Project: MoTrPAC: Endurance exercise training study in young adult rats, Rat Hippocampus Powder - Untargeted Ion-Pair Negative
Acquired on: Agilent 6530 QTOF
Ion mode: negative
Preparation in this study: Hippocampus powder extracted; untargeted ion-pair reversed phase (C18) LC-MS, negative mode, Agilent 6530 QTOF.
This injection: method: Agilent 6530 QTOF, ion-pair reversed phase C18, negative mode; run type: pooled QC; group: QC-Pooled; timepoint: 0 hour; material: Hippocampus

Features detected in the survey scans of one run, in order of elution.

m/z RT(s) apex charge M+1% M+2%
788.614 889 1.0e3 - - -
806.622 889 9.8e2 - - -
626.347 890 4.3e3 - - -
750.072 890 3.4e3 1 29 -
1005.008 890 2.3e3 - - -
651.378 890 2.2e3 1 57 -
492.166 890 1.9e3 - - -
738.278 890 1.5e3 1 50 -
869.564 890 1.4e3 - - -
552.274 890 1.2e3 - - -
892.514 890 1.1e3 - - -
857.462 890 1.0e3 - - -
1119.121 890 9.8e2 - - -
496.313 891 4.3e3 - - -
557.384 891 3.4e3 - - -
658.418 891 3.2e3 1 40 -
610.260 891 2.5e3 - - -
489.191 891 1.8e3 - - -
872.454 891 1.7e3 1 66 -
1174.965 891 1.5e3 - - -
843.313 891 1.5e3 - - -
553.334 891 1.5e3 - - -
592.254 891 1.0e3 - - -
571.193 891 9.1e2 - - -
507.274 892 4.1e3 1 36 -
571.289 892 2.8e3 - - -
673.357 892 2.8e3 - - -
582.282 892 2.3e3 - - -
533.287 892 2.0e3 1 43 -
1089.991 892 1.9e3 - - -
727.643 892 1.6e3 - - -
571.328 892 1.6e3 - - -
928.291 892 1.6e3 - - -
690.299 892 1.5e3 - - -
826.470 892 1.4e3 - - -
646.322 892 1.2e3 - - -
743.392 892 9.3e2 - - -
872.385 895 4.2e3 1 71 -
973.301 895 3.6e3 - - -
691.210 895 3.1e3 1 36 -
667.575 895 2.3e3 1 34 -
130.935 895 1.9e3 - - -
1127.299 895 1.9e3 - - -
542.263 895 1.5e3 - - -
553.290 895 9.9e2 - - -
688.234 896 3.7e3 - - -
949.094 896 3.4e3 1 38 -
957.358 896 3.4e3 1 68 -
892.449 896 3.2e3 1 61 19
1071.464 896 2.9e3 1 74 -
1034.066 896 2.8e3 1 32 -
303.210 896 2.6e3 - - -
1119.035 896 2.6e3 - - -
799.215 896 2.5e3 - - -
1176.499 896 2.4e3 1 42 -
1042.328 896 2.0e3 1 44 -
554.262 896 1.8e3 - - -
977.423 896 1.6e3 1 65 -
727.539 896 1.5e3 - - -
396.117 896 1.5e3 - - -
621.258 896 1.3e3 - - -
632.232 896 1.1e3 - - -
489.154 896 1.1e3 - - -
496.277 897 3.8e3 - - -
1091.529 897 3.5e3 1 64 25
597.262 897 2.4e3 - - -
826.405 897 2.3e3 1 41 -
711.272 897 2.2e3 - - -
708.296 897 1.8e3 - - -
884.185 897 1.7e3 1 84 -
1054.130 897 1.3e3 - - -
1132.436 897 1.3e3 1 70 -
969.155 897 1.2e3 1 47 -
586.284 897 9.7e2 - - -
1139.102 897 9.6e2 - - -
868.456 898 3.9e3 1 50 -
714.245 898 3.7e3 1 59 -
1025.485 898 3.2e3 1 78 -
983.923 898 3.0e3 - - -
667.208 898 2.4e3 - - -
1047.467 898 2.4e3 1 66 -
483.238 898 2.3e3 1 46 -
656.218 898 2.2e3 - - -
664.237 898 2.0e3 - - -
446.256 898 1.6e3 - - -
953.422 898 1.5e3 - - -
491.288 898 1.4e3 - - -
383.262 898 1.3e3 - - -
1023.468 898 1.1e3 - - -
787.552 898 1.1e3 1 69 -
836.391 898 1.0e3 - - -
701.301 898 1.0e3 - - -
840.125 899 3.1e3 - - -
1152.502 899 2.7e3 1 75 -
1052.258 899 2.5e3 1 63 -
925.099 899 2.2e3 - - -
470.227 899 2.1e3 - - -
389.281 899 2.1e3 - - -
946.160 899 1.7e3 - - -
1010.068 899 1.7e3 - - -
1095.038 899 1.6e3 - - -
783.342 899 1.1e3 - - -
1038.393 899 1.1e3 - - -
1180.010 900 1.3e3 - - -
552.325 901 1.7e3 - - -
756.213 901 1.2e3 - - -
570.288 902 3.3e3 - - -
410.160 902 2.8e3 - - -
362.237 902 2.1e3 - - -
496.268 902 1.9e3 - - -
714.299 902 1.7e3 - - -
491.321 902 1.5e3 - - -
688.322 902 1.5e3 - - -
776.277 902 1.4e3 - - -
769.331 902 1.3e3 - - -
502.286 902 1.3e3 - - -
555.304 902 1.2e3 - - -
946.236 902 1.1e3 - - -
556.307 902 1.0e3 - - -
1052.489 902 1.0e3 - - -
1005.005 902 9.8e2 - - -
496.313 903 3.9e3 - - -
130.944 903 2.2e3 - - -
494.333 903 1.8e3 - - -
666.300 903 1.5e3 - - -
797.421 903 1.2e3 - - -
608.352 903 1.2e3 - - -
396.147 903 1.2e3 - - -
1019.021 903 1.1e3 - - -
509.155 904 3.2e3 - - -
679.110 904 3.1e3 - - -
764.088 904 2.4e3 - - -
337.206 904 2.1e3 - - -
565.277 904 1.5e3 - - -
543.308 904 1.4e3 - - -
653.229 904 1.3e3 - - -
495.299 904 1.2e3 - - -
738.206 904 1.1e3 - - -
753.390 904 1.1e3 - - -
660.347 904 1.0e3 - - -
472.004 904 9.7e2 - - -
884.257 904 9.6e2 - - -
424.178 905 4.3e3 1 21 -
568.255 905 2.5e3 1 25 -
996.743 905 2.3e3 - - -
594.133 905 2.2e3 1 44 -
767.259 905 2.0e3 - - -
727.379 905 2.0e3 1 41 -
656.832 905 2.0e3 2 48 -
849.065 905 1.9e3 - - -
711.384 905 1.7e3 - - -
671.355 905 1.7e3 1 52 -
852.238 905 1.6e3 - - -
231.944 905 1.3e3 - - -
976.502 905 1.2e3 - - -
836.256 905 1.2e3 - - -
937.215 905 1.0e3 - - -
405.262 906 2.7e3 - - -
342.265 906 2.4e3 - - -
647.320 906 2.2e3 - - -
631.334 906 1.4e3 - - -
934.044 906 1.2e3 - - -
307.194 906 1.0e3 - - -
961.496 906 9.7e2 - - -
494.298 907 3.1e3 - - -
826.787 907 2.6e3 - - -
629.243 907 2.5e3 - - -
1166.696 907 1.8e3 - - -
497.316 907 1.8e3 - - -
694.393 907 1.3e3 - - -
460.308 907 1.3e3 - - -
568.315 907 1.2e3 - - -
868.564 907 1.0e3 - - -
573.422 908 2.5e3 1 54 -
741.810 908 2.3e3 - - -
643.304 908 2.0e3 - - -
493.339 908 1.8e3 - - -
668.627 908 1.5e3 - - -
554.301 908 1.5e3 - - -
297.153 908 1.3e3 - - -
708.406 908 1.3e3 1 72 -
508.220 908 1.1e3 - - -
486.878 908 1.0e3 - - -
920.507 908 9.8e2 - - -
544.285 909 2.6e3 - - -
834.531 909 2.1e3 1 36 -
1004.621 909 1.4e3 - - -
969.152 909 1.1e3 - - -
983.205 909 9.9e2 - - -
1017.616 909 9.4e2 - - -
679.248 910 4.2e3 1 28 -
591.292 910 4.2e3 1 41 -
764.225 910 4.0e3 1 28 -
934.178 910 2.1e3 - - -
741.396 910 2.0e3 - - -
729.398 910 1.8e3 1 50 -
714.222 910 1.8e3 - - -
388.254 910 1.7e3 - - -
381.233 910 1.6e3 - - -
799.198 910 1.6e3 - - -
